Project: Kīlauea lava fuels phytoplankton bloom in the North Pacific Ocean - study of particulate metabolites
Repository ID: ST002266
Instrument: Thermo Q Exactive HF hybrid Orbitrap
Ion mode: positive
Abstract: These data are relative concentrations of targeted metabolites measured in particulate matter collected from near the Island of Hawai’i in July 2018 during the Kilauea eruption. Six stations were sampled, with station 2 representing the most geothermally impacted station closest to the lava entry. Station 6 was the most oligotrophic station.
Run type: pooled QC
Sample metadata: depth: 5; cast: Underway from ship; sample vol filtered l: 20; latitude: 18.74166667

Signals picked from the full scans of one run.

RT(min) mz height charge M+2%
0.53 146.961 3.3e5 - -
0.53 227.983 2.9e5 - -
0.53 213.983 2.6e5 1 35
0.53 132.004 2.0e5 - -
0.53 166.943 1.6e5 - -
0.53 354.033 1.5e5 - -
0.53 196.048 1.5e5 2 -
0.53 178.123 1.4e5 - -
0.53 103.956 1.1e5 - -
0.53 133.968 1.1e5 - -
0.53 207.925 7.6e4 - -
0.53 184.540 7.6e4 - -
0.53 189.980 7.6e4 - -
0.53 127.967 7.5e4 - -
0.53 167.982 6.6e4 - -
0.53 294.000 6.2e4 - -
0.53 209.922 5.0e4 - -
0.54 97.029 3.5e5 - -
0.54 130.086 1.4e5 - -
0.54 123.965 1.1e5 - -
0.54 182.136 7.6e4 - -
0.54 222.113 6.9e4 - -
0.54 255.011 6.8e4 - -
0.54 145.986 6.6e4 - -
0.54 125.961 6.3e4 - -
0.54 151.075 4.3e4 - -
0.54 150.014 4.2e5 - -
0.54 104.017 5.5e4 - -
0.54 106.042 5.2e4 - -
0.54 126.055 3.5e4 - -
0.55 171.138 7.9e4 - -
0.55 216.054 7.4e4 - -
0.55 126.983 7.1e4 - -
0.55 133.076 5.9e4 - -
0.55 146.039 5.0e4 - -
0.56 130.008 7.0e5 - -
0.56 184.003 1.1e5 - -
0.56 198.011 9.6e4 - -
0.56 339.069 9.3e4 - -
0.56 121.101 8.6e4 - -
0.56 162.007 6.5e4 - -
0.56 112.076 5.1e4 - -
0.56 163.133 4.6e4 - -
0.56 167.143 3.4e4 - -
0.56 193.038 3.4e4 - -
0.56 129.091 5.5e5 - -
0.56 96.003 3.9e5 - -
0.56 122.060 2.7e5 - -
0.56 100.113 2.6e5 - -
0.56 210.058 2.0e5 - -
0.56 231.116 1.7e5 - -
0.56 137.060 8.8e4 - -
0.56 226.053 8.6e4 - -
0.56 155.107 8.3e4 - -
0.56 122.037 7.8e4 - -
0.56 133.065 4.9e4 - -
0.56 168.961 4.4e4 - -
0.56 216.141 4.0e4 - -
0.56 286.942 3.5e4 - -
0.57 102.092 6.7e5 1 -
0.57 115.076 6.7e5 - -
0.57 101.060 4.7e5 - -
0.57 108.045 4.6e5 1 -
0.57 97.065 4.2e5 - -
0.57 95.019 3.7e5 - -
0.57 113.060 3.7e5 - -
0.57 173.030 3.4e5 - -
0.57 114.092 3.2e5 - -
0.57 139.112 2.9e5 - -
0.57 136.022 2.8e5 - -
0.57 221.157 2.6e5 - -
0.57 113.096 2.1e5 - -
0.57 95.086 2.0e5 - -
0.57 99.045 1.8e5 - -
0.57 109.102 1.7e5 - -
0.57 125.060 1.6e5 - -
0.57 111.044 1.4e5 - -
0.57 153.127 1.3e5 - -
0.57 153.091 1.2e5 - -
0.57 116.107 1.1e5 - -
0.57 116.071 1.0e5 - -
0.57 107.086 9.8e4 - -
0.57 109.065 9.1e4 - -
0.57 151.112 7.3e4 - -
0.57 104.071 6.9e4 - -
0.57 160.079 6.0e4 - -
0.57 157.086 5.8e4 - -
0.57 98.061 5.7e4 - -
0.57 107.050 4.5e4 - -
0.57 125.024 4.0e4 - -
0.57 149.096 3.9e4 - -
0.57 169.086 3.7e4 - -
0.57 231.019 3.5e4 - -
0.57 124.034 3.4e4 - -
0.57 153.055 3.4e4 - -
0.57 144.102 3.3e4 - -
0.57 148.019 7.6e5 - -
0.57 102.013 4.6e5 - -
0.57 94.066 4.5e5 - -
0.57 176.013 4.4e5 - -
0.57 143.107 3.8e5 1 -
0.57 171.035 3.1e5 - -
0.57 199.030 3.0e5 - -
0.57 127.076 3.0e5 - -
0.57 125.096 2.7e5 - -
0.57 139.075 1.5e5 - -
0.57 96.053 9.4e4 - -
0.57 136.076 8.6e4 - -
0.57 96.045 5.2e4 - -
0.58 146.980 8.4e5 - -
0.59 168.026 8.7e5 - -
0.59 200.077 7.3e5 - -
0.59 287.966 9.1e5 - -
0.59 188.987 8.7e5 - -
0.59 339.946 8.6e5 - -
0.59 279.978 8.2e5 - -
0.59 186.971 8.2e5 - -
0.59 195.977 8.1e5 - -
0.59 274.460 7.9e5 - -
0.59 279.960 7.9e5 - -
0.59 323.091 7.1e5 - -
0.59 97.045 5.8e5 - -
0.59 129.979 5.7e5 - -
0.59 388.930 5.4e5 - -
0.60 396.901 7.4e5 - -
0.60 316.277 7.3e5 - -
0.60 346.918 7.2e5 - -
0.60 341.419 6.7e5 - -
0.60 318.966 8.6e5 - -
0.60 92.523 8.4e5 - -
0.60 105.492 7.6e5 - -
0.60 297.285 7.0e5 - -
0.60 483.374 7.0e5 - -
0.60 184.482 6.6e5 - -
0.60 406.887 6.4e5 - -
0.60 276.964 5.7e5 - -
0.61 265.967 8.8e5 - -
0.61 178.015 8.6e5 - -
0.61 221.957 8.6e5 - -
0.61 374.915 8.3e5 - -
0.61 371.427 7.9e5 - -
0.61 122.689 7.8e5 - -
0.61 452.874 7.8e5 - -
0.61 433.884 7.5e5 - -
0.61 217.470 7.3e5 - -
0.61 186.497 6.4e5 - -
0.61 292.462 6.1e5 - -
0.61 302.439 9.0e5 - -
0.61 372.583 8.3e5 - -
0.61 437.404 8.2e5 2 -
0.61 262.966 8.0e5 - -
0.61 327.278 7.6e5 3 -
0.61 202.474 7.4e5 - -
0.61 300.441 7.4e5 - -
0.61 148.991 7.3e5 - -
0.61 210.463 7.0e5 - -
0.61 298.950 7.0e5 - -
0.61 148.492 6.8e5 - -
0.61 120.976 6.7e5 - -
0.61 184.512 5.6e5 - -
0.62 308.430 9.0e5 - -
0.62 102.528 8.9e5 - -
0.62 306.939 8.8e5 - -
0.62 292.417 8.8e5 - -
0.62 176.027 8.8e5 - -
0.62 291.943 8.7e5 - -
0.62 135.467 8.4e5 - -
0.62 307.458 8.3e5 - -
0.62 155.980 8.2e5 - -
0.62 310.441 8.2e5 - -
0.62 298.933 8.2e5 - -
0.62 483.875 8.1e5 - -
0.62 377.243 8.1e5 - -
0.62 150.996 8.0e5 - -
0.62 454.380 7.9e5 - -
0.62 241.454 7.5e5 - -
0.62 319.447 7.5e5 - -
0.62 434.883 7.4e5 - -
0.62 139.487 7.3e5 - -
0.62 327.976 7.2e5 - -
0.62 432.868 7.1e5 - -
0.62 166.071 6.7e5 - -
0.62 315.976 6.5e5 - -
0.62 260.988 6.5e5 - -
0.62 375.389 6.4e5 - -
0.62 185.999 6.1e5 - -
0.62 350.913 8.4e5 - -
0.62 500.351 8.3e5 - -
0.62 253.979 8.2e5 - -
0.62 98.551 7.9e5 - -
0.62 242.471 6.9e5 - -
0.62 426.894 6.7e5 - -
0.63 360.410 8.7e5 - -
0.64 263.934 8.6e5 - -
0.64 299.931 8.2e5 - -
0.64 185.023 6.7e5 - -
0.64 193.065 3.9e5 - -
0.65 323.843 8.9e5 - -
0.65 290.848 8.0e5 - -
0.65 281.898 7.8e5 - -
0.65 175.913 7.7e5 - -
0.65 271.919 7.7e5 - -
0.65 214.943 6.9e5 - -
0.65 302.917 6.8e5 - -
0.65 273.916 6.6e5 - -
0.65 319.849 6.6e5 - -
0.65 288.851 6.2e5 - -
0.65 224.876 6.1e5 - -
0.65 309.820 6.0e5 - -
0.65 169.965 5.5e5 - -
0.65 161.933 4.2e5 - -
0.65 192.845 8.4e5 - -
0.65 366.720 6.6e5 - -
0.68 424.680 8.9e5 - -
0.68 306.766 8.8e5 - -
0.68 310.760 8.5e5 - -
0.68 356.735 8.3e5 - -
0.68 368.719 7.1e5 - -
0.68 658.510 6.4e5 - -
0.68 393.716 5.4e5 - -
0.68 655.528 5.3e5 - -
0.68 308.759 5.0e5 - -
0.68 364.724 4.9e5 - -
0.68 604.545 4.7e5 - -
0.68 654.530 4.6e5 - -
0.68 818.407 4.6e5 - -
0.68 653.531 4.6e5 - -
0.68 422.682 4.5e5 - -
0.68 399.707 3.8e5 - -
0.68 298.776 3.5e5 - -
0.68 663.515 3.2e5 - -
0.68 652.532 3.0e5 - -
0.68 720.490 8.4e5 - -
0.68 414.693 8.4e5 - -
0.68 800.413 8.3e5 - -
0.68 718.465 8.3e5 - -
0.68 796.419 8.3e5 - -
0.68 186.896 8.3e5 - -
0.68 219.891 8.1e5 - -
0.68 680.503 8.0e5 - -
0.68 600.551 7.9e5 - -
0.68 486.632 7.6e5 - -
0.68 602.548 7.4e5 - -
0.68 828.435 7.4e5 - -
0.68 554.602 7.4e5 - -
0.68 670.519 7.0e5 - -
0.68 706.483 6.9e5 - -
0.68 250.840 6.8e5 - -
0.68 291.830 6.6e5 - -
0.68 252.801 6.5e5 - -
0.68 598.554 6.4e5 - -
0.68 238.820 6.4e5 - -
0.68 716.468 6.4e5 - -
0.68 708.480 6.4e5 - -
0.68 320.770 6.1e5 - -
0.68 532.607 6.0e5 - -
0.68 660.507 5.7e5 - -
0.68 626.539 5.6e5 - -
0.68 496.644 5.6e5 - -
0.68 788.433 5.6e5 - -
0.68 568.580 5.5e5 - -
0.68 720.463 5.5e5 - -
0.68 728.478 5.5e5 - -
0.68 826.438 5.5e5 - -
0.68 762.445 5.5e5 - -
0.68 830.432 5.5e5 - -
0.68 648.525 5.3e5 - -
0.68 760.448 5.2e5 - -
0.68 684.496 5.2e5 - -
0.68 389.721 5.1e5 - -
0.68 794.422 5.1e5 - -
0.68 202.856 5.0e5 - -
0.68 590.566 5.0e5 - -
0.68 656.512 4.9e5 - -
0.68 758.451 4.8e5 - -
0.68 98.920 4.8e5 - -
0.68 740.457 4.8e5 - -
0.68 842.396 4.5e5 - -
0.68 662.504 4.1e5 - -
0.68 714.471 4.0e5 - -
0.68 250.800 4.0e5 - -
0.68 650.521 4.0e5 - -
0.68 876.365 3.9e5 - -
0.68 820.403 3.7e5 - -
0.68 856.372 3.6e5 - -
0.68 424.722 3.2e5 - -
0.68 480.641 3.0e5 - -
0.69 474.693 9.0e5 - -
0.69 790.474 9.0e5 - -
0.69 175.119 9.0e5 - -
0.69 112.896 8.5e5 - -
0.69 712.518 8.0e5 - -
0.69 710.521 7.7e5 - -
0.69 650.566 6.5e5 - -
0.69 318.792 5.9e5 - -
0.69 714.515 5.9e5 - -
0.69 730.518 5.8e5 - -
0.69 300.771 5.5e5 - -
0.69 306.808 5.3e5 - -
0.69 494.662 5.0e5 - -
0.69 474.648 5.0e5 - -
0.69 598.598 5.0e5 - -
0.69 154.880 4.8e5 - -
0.69 610.579 4.7e5 - -
0.69 518.653 4.6e5 - -
0.69 656.557 4.6e5 - -
0.69 770.477 4.5e5 - -
0.69 708.524 4.4e5 - -
0.69 482.681 4.3e5 - -
0.69 436.705 4.2e5 - -
0.69 612.576 3.6e5 - -
0.69 602.636 9.0e5 - -
0.69 328.802 9.0e5 - -
0.69 396.744 8.9e5 - -
0.69 364.767 8.9e5 - -
0.69 514.659 8.6e5 - -
0.69 516.656 8.5e5 - -
0.69 620.593 8.3e5 - -
0.69 662.592 7.8e5 - -
0.69 342.779 7.8e5 - -
0.69 246.852 7.5e5 - -
0.69 200.877 7.4e5 - -
0.69 504.675 7.0e5 - -
0.69 664.589 7.0e5 - -
0.69 454.702 6.9e5 - -
0.69 678.551 6.8e5 - -
0.69 612.604 6.7e5 - -
0.69 574.615 6.6e5 - -
0.69 606.630 6.1e5 - -
0.69 242.000 5.7e5 - -
0.69 660.595 5.3e5 - -
0.69 540.640 5.2e5 - -
0.69 225.926 5.0e5 - -
0.69 444.737 4.6e5 - -
0.69 202.874 4.3e5 - -
0.69 378.747 3.3e5 - -
0.70 628.624 8.9e5 - -
0.70 752.573 8.7e5 - -
0.70 686.583 8.5e5 - -
0.70 194.928 8.5e5 - -
0.70 326.823 8.1e5 - -
0.70 556.703 7.9e5 - -
0.70 268.864 7.8e5 - -
0.70 406.772 7.7e5 - -
0.70 612.665 7.6e5 - -
0.70 800.503 7.5e5 - -
0.70 328.820 7.5e5 - -
0.70 484.721 6.7e5 - -
0.70 810.532 6.3e5 - -
0.70 750.576 6.2e5 - -
0.70 740.548 5.9e5 - -
0.70 744.541 5.7e5 - -
0.70 672.620 5.2e5 - -
0.70 670.623 4.7e5 - -
0.70 245.078 4.0e5 - -
0.70 250.051 3.3e5 - -
0.70 165.089 3.3e5 - -
0.70 498.744 8.6e5 - -
0.70 692.618 8.4e5 - -
0.70 554.706 8.4e5 - -
0.70 506.776 8.3e5 - -
0.70 150.932 8.0e5 - -
0.70 396.790 7.8e5 - -
0.70 448.818 7.6e5 - -
0.70 348.814 7.5e5 - -
0.70 638.653 7.5e5 - -
0.70 220.934 7.4e5 - -
0.70 494.750 7.2e5 - -
0.70 277.098 7.1e5 - -
0.70 365.106 7.0e5 - -
0.70 466.729 6.8e5 - -
0.70 446.820 6.8e5 - -
0.70 580.695 6.6e5 - -
0.70 632.662 6.3e5 - -
0.70 614.662 6.3e5 - -
0.70 564.735 6.0e5 - -
0.70 336.852 5.1e5 - -
0.70 210.906 5.1e5 - -
0.70 348.825 5.0e5 - -
0.70 754.570 4.7e5 - -
0.70 124.037 4.6e5 - -
0.70 386.779 4.5e5 - -
0.70 186.035 4.0e5 - -
0.70 205.068 3.5e5 - -
0.70 185.115 3.2e5 - -
0.70 111.092 3.2e5 - -
0.70 151.073 3.1e5 - -
0.71 232.908 5.6e5 - -
0.71 350.822 3.4e5 - -
0.71 214.006 3.0e5 - -
0.71 290.866 7.3e5 - -
0.71 170.068 5.7e5 - -
0.71 277.089 5.5e5 - -
0.71 192.024 4.4e5 - -
0.71 229.155 2.8e5 - -
0.72 148.061 7.5e5 - -
0.72 122.108 5.7e5 - -
0.72 129.066 4.2e5 - -
0.72 371.009 3.8e5 - -
0.72 652.563 3.7e5 - -
